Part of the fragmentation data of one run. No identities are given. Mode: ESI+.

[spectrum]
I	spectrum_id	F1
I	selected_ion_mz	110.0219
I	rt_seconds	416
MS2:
- 86.009(85)
- 87.007(999)
- 87.102(115)
- 88.954(80)
- 90.950(293)
- 93.039(108)
- 96.012(884)
- 97.008(98)
- 99.952(55)
- 100.946(63)
- 106.018(383)
- 106.963(60)

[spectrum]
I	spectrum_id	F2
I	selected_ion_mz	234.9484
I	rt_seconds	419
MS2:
- 90.949(999)
- 95.086(129)
- 106.965(119)
- 113.968(534)
- 117.965(109)
- 119.018(102)
- 131.979(384)
- 134.978(105)
- 150.972(139)
- 155.030(126)
- 164.994(187)
- 202.968(102)
- 206.945(170)
- 210.941(102)

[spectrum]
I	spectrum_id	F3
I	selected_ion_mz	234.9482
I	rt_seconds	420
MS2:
- 90.950(490)
- 100.946(174)
- 108.958(206)
- 109.957(151)
- 113.966(999)
- 124.061(151)
- 126.967(147)
- 131.021(160)
- 131.974(701)
- 136.954(151)
- 170.917(220)
- 184.938(147)
- 188.925(445)
- 189.993(156)

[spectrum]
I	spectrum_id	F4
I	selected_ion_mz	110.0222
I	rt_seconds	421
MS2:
- 78.000(97)
- 86.008(95)
- 87.007(910)
- 88.007(39)
- 88.954(106)
- 90.949(63)
- 96.011(999)
- 96.133(23)
- 97.011(43)
- 99.948(69)
- 102.955(35)
- 105.016(92)
- 106.965(26)

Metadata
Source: Mus musculus
MS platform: maXis
Preparation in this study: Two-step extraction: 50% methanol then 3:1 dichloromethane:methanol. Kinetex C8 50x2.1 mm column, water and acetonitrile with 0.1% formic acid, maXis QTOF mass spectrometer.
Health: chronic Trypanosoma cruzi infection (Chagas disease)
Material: heart tissue
Title: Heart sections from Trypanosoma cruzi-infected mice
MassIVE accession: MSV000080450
